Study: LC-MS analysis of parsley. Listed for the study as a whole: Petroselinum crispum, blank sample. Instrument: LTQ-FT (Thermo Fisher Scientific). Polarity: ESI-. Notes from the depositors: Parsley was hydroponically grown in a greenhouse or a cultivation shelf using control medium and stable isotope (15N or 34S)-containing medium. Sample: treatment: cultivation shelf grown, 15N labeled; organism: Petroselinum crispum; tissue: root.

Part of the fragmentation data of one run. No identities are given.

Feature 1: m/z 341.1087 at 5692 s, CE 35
strong (>30%): 178.999 323.259
medium (5-30%): 297.055 325.181 143.079 160.950 112.929 285.212 207.171 118.942 148.839 131.012 279.251 294.965 128.841 101.125 124.968 312.803
weak (<5%): 184.964 221.151 189.154 337.115 326.204 225.247 283.250 197.127 273.097 303.097

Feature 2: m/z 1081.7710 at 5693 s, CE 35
strong (>30%): 751.550 750.606 749.738
medium (5-30%): 748.711 1063.658 1061.377
weak (<5%): 1052.399 597.182 465.148 617.250 1037.132 829.644 440.240 689.815 839.393 771.587

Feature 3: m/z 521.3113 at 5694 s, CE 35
strong (>30%): 448.391 430.424
medium (5-30%): 447.372 429.401 362.430 504.544 507.354
weak (<5%): 488.445 175.025 361.356 416.367 468.424 476.540

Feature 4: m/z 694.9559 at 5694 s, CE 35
strong (>30%): 631.021
medium (5-30%): 650.734
weak (<5%): 648.389 596.403 618.401 542.870 686.004 666.246 676.284 564.227

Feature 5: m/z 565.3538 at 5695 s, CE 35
strong (>30%): 547.475 269.079 505.657 519.451 505.046 271.102
medium (5-30%): 503.449 557.260 413.281 435.780 549.635 501.255 467.408 327.327 270.117 529.670 527.453 562.591 416.345 498.501 507.487 516.391 521.525 481.313 508.618 537.067 319.084 445.407

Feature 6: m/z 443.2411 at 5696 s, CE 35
strong (>30%): 425.295 389.327 407.434 387.334 399.468
medium (5-30%): 363.056 398.752 353.316 324.214 292.905 277.095 255.121 257.230 397.110 327.206 357.383 236.930 387.936 189.202 424.268 398.017 411.479 295.297 337.237 394.967 311.226 199.181 390.435

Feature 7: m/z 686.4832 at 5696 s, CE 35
strong (>30%): 279.305 280.232
medium (5-30%): 423.426 668.640 256.222 625.236 640.157
weak (<5%): 669.545 650.323 602.316 641.085 373.148 596.122 658.994 644.931 642.449 576.871 520.977

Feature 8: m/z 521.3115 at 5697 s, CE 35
strong (>30%): 448.455 430.377
medium (5-30%): 447.383 362.428 429.425 507.495 486.192
weak (<5%): 488.433 476.222 504.579 505.322 468.520 506.518 174.930

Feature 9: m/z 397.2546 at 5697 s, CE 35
strong (>30%): 343.417 379.248 353.249
medium (5-30%): 365.403 259.181 138.945 358.900 382.096 306.930 377.262 361.238 378.257 312.960 295.701 375.328 380.180
weak (<5%): 354.286 350.841 315.387 367.669 144.976 272.186

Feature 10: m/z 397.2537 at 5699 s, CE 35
strong (>30%): 343.319 353.223 379.157 325.352
medium (5-30%): 377.385 361.127 379.872 362.001 351.306 369.181 267.165 312.139 329.351 249.276 359.055 302.954 353.994 195.130 221.163
weak (<5%): 134.973 363.266 382.916 300.904 251.117 287.253 281.310

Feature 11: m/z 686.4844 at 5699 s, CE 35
strong (>30%): 279.274 280.271
medium (5-30%): 255.249 668.500 626.539 669.230
weak (<5%): 669.959 671.445 667.401 608.876 406.420 623.768 658.580 424.463 353.943 579.988 640.043 466.498 609.883

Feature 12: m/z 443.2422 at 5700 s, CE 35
strong (>30%): 387.419 425.154 389.327
medium (5-30%): 397.297 293.046 399.262 407.184 353.238 374.309 390.023 355.362 253.058 390.734 239.242 337.412 291.085 295.132 227.206 437.305 380.262 398.249 344.703 327.368 393.148
weak (<5%): 311.846 371.193 411.324 277.209

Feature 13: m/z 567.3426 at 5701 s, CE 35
strong (>30%): 508.352
medium (5-30%): 507.212 550.730
weak (<5%): 532.603 341.419 489.586 550.035

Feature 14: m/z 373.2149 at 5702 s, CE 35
strong (>30%): 329.346 355.307 272.140
medium (5-30%): 218.217 177.122 151.013 187.125 357.220 273.025
weak (<5%): 203.127 311.346 285.145 356.140 221.209 134.178 345.352 161.070 255.261 286.017 189.163 204.989 133.162

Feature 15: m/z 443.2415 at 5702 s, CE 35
strong (>30%): 387.423 425.447 389.265 293.080 424.708
medium (5-30%): 406.918 397.131 355.309 283.058 434.397 339.364 353.415 398.987 374.267 388.395 193.180 273.086 243.172 285.218 415.467 168.935 345.225 413.347 234.934 413.994 186.141 267.265 381.302

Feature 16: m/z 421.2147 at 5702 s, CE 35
strong (>30%): 377.360 273.222 272.199
medium (5-30%): 403.215 187.101 147.032 286.354 374.909 255.316
weak (<5%): 266.145 353.041 389.325 405.238 229.185 162.009 339.353 151.067 291.337 269.188 203.206 303.224

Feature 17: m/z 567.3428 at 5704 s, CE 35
strong (>30%): 507.372
weak (<5%): 341.245 549.416

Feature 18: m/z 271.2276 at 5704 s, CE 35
strong (>30%): 225.126 253.251
medium (5-30%): 227.894 211.106 209.041 173.002
weak (<5%): 255.001 255.973 228.976 227.258 183.174 203.045 236.098 145.141

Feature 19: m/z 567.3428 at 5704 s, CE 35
strong (>30%): 508.449
medium (5-30%): 507.112 549.888 522.213 550.559
weak (<5%): 520.379 496.827 524.624 490.386 342.264 281.254 532.405

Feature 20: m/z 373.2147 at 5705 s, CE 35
strong (>30%): 329.359 272.274 355.234
medium (5-30%): 177.086 151.177 218.101 186.975 287.226 357.195 311.362
weak (<5%): 273.253 286.259 203.116 274.031 221.052 165.118 270.999 160.989 173.114 191.070 327.366 326.759 337.282

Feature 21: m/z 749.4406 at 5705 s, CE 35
strong (>30%): 705.558 621.374 593.515 603.486 527.342
medium (5-30%): 731.236 687.532 575.693 549.824 703.442 734.792 602.444 731.991
weak (<5%): 733.895 735.817 629.399 553.263 622.355 591.783 613.516 509.334 497.530 571.560 689.615 659.608 537.940 505.473 663.906

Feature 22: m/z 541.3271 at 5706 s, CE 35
strong (>30%): 481.431
medium (5-30%): 523.500

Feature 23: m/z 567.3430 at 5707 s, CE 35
strong (>30%): 507.393
weak (<5%): 549.412 341.370 399.370

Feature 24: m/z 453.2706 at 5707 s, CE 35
strong (>30%): 407.366
medium (5-30%): 435.136

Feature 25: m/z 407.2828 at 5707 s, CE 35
strong (>30%): 389.384
medium (5-30%): 343.335

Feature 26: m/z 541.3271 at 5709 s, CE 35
strong (>30%): 481.441
medium (5-30%): 523.442
weak (<5%): 509.228

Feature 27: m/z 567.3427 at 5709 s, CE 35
strong (>30%): 507.335
medium (5-30%): 549.541
weak (<5%): 281.348 341.269

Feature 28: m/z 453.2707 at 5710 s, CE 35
strong (>30%): 407.338
weak (<5%): 435.004

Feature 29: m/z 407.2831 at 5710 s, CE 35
strong (>30%): 389.318

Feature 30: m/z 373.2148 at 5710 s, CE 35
strong (>30%): 329.330 355.316 272.245
medium (5-30%): 177.156 217.818 326.982 203.249 187.169 151.139 311.147 357.339
weak (<5%): 134.041 345.271 191.169 221.131 120.876 139.084 295.167 244.922 204.090 263.106

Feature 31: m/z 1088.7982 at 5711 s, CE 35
strong (>30%): 1042.707 758.503 1043.665
medium (5-30%): 712.572 759.578 789.761
weak (<5%): 950.877 1071.737 790.786 740.325 668.668

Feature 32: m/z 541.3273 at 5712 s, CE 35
strong (>30%): 481.454
medium (5-30%): 523.423
weak (<5%): 495.191

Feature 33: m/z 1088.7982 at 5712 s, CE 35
strong (>30%): 1044.845 1043.673
medium (5-30%): 759.387 714.684 712.425 1054.757 963.497 760.406 758.612 1062.957 994.806 837.752 790.713 742.664 1073.884 732.391
weak (<5%): 728.033 1079.630 789.658 1064.026 470.380 1051.156 744.754

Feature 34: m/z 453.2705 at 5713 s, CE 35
strong (>30%): 407.452
medium (5-30%): 435.138

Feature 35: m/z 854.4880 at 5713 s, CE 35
strong (>30%): 809.489 808.691
medium (5-30%): 524.211 759.519 478.289 758.808 811.402 837.362 479.315 701.564 547.618 810.372
weak (<5%): 525.303 593.413 480.270 331.235 777.368 565.583 555.301 735.615 367.278 827.087 703.769 779.486 770.882 727.385 745.736 841.792

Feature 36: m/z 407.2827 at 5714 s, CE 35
strong (>30%): 389.343
medium (5-30%): 343.419

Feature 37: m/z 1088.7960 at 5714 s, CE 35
strong (>30%): 1043.658 1024.910
medium (5-30%): 1071.659 759.366 713.106 1074.170 817.864 789.383 741.762 786.543 491.120 713.757
weak (<5%): 583.133 1076.278 1052.408

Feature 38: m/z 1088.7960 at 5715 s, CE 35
strong (>30%): 1044.735 393.143
medium (5-30%): 478.529 726.300 777.443 310.276 894.181 1027.955 537.526 735.171 727.336 742.478 749.773 756.065 790.887 836.875
weak (<5%): 1073.007

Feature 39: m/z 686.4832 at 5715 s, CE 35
strong (>30%): 279.273 280.251
medium (5-30%): 668.254 423.337 640.252 256.216
weak (<5%): 399.461 583.960 502.737 630.492 625.233 671.336 669.776 371.300 424.414 550.352 605.191

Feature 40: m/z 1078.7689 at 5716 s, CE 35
strong (>30%): 750.603
medium (5-30%): 749.528 748.534
weak (<5%): 877.063 1062.427 906.861 959.941 838.715

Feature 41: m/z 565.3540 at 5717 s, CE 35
strong (>30%): 547.337 528.864 269.260 505.291 271.195 521.200 270.194 548.039 299.270
medium (5-30%): 443.254 457.381 503.525 469.314 447.447 243.208 477.506 549.168 313.376 519.319 475.670 373.159 517.395 408.965 493.773 367.372 387.438 198.931 504.548

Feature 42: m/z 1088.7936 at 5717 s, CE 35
strong (>30%): 1043.588 1071.805 758.386 975.434 741.355
medium (5-30%): 1034.689 719.162 889.148 722.431 665.439 572.181 455.736 1073.108 743.309 1042.512 759.445 845.284 836.589 990.226 980.517 947.877 560.316 1044.193
weak (<5%): 789.724 788.618

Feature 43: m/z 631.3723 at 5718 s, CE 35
strong (>30%): 279.338
medium (5-30%): 614.311 369.119 613.260 585.176 587.331
weak (<5%): 599.576 331.146 608.092 399.376 503.507 281.190 306.100 588.313 551.226 317.152 381.204 347.191 361.152 563.804 337.799 397.070

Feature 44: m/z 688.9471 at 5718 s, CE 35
strong (>30%): 581.148 642.584
weak (<5%): 670.233 331.070 645.545 671.190 627.395 280.819 604.572 408.981 312.109 381.043 433.785 620.088 483.958

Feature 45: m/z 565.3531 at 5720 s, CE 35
strong (>30%): 547.368 519.535 271.159 311.244 269.073
medium (5-30%): 527.738 508.653 505.503 270.280 367.198 383.063 503.658 437.682 396.233 521.026 469.529 533.232 321.292 521.690 317.243 493.689 353.308 215.206 445.234 289.139 343.130 449.692 495.803

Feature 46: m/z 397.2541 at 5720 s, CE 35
strong (>30%): 343.365 379.213
medium (5-30%): 325.312 353.189 369.222 361.059 256.802 341.374 243.188 213.068 149.090
weak (<5%): 251.277 370.402 365.284 311.363 235.156 319.083 381.407 352.016 339.186 380.102 249.189 312.827 377.461

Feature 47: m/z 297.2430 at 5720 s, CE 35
strong (>30%): 281.265 253.319
medium (5-30%): 255.258 284.001 239.253
weak (<5%): 283.059 279.224 171.211 237.293 199.204 155.197

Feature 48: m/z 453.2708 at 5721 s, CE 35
strong (>30%): 408.307
medium (5-30%): 407.350
weak (<5%): 436.105 435.165 409.093

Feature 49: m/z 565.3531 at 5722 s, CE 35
strong (>30%): 506.455 548.281
medium (5-30%): 520.318 520.974 523.484 253.265 539.552 544.177 305.089 551.704 436.185 528.372 423.368 486.732 534.375 531.331 414.830 313.165 252.043 518.596 193.208 271.989 470.336 399.787 463.293
weak (<5%): 294.343 314.343 494.181

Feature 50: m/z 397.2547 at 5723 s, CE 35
strong (>30%): 343.413 379.148 353.251
medium (5-30%): 325.399 380.071 361.285 354.197 194.965 193.188 245.204 212.828 361.973 382.148 181.215 377.450 341.393
weak (<5%): 355.336 313.143 319.037 307.715 214.194 242.084 299.266 243.292 189.214 337.068 329.210 350.997

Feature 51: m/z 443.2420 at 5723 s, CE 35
strong (>30%): 387.474 407.335
medium (5-30%): 399.252 425.477 221.095 243.134 389.202 259.241 293.054 331.282 415.410 426.471 181.097 339.405 335.154 397.385 375.065 173.069
weak (<5%): 297.160 379.450 217.003 371.435 306.771 404.675 369.441 207.077 273.014 435.362
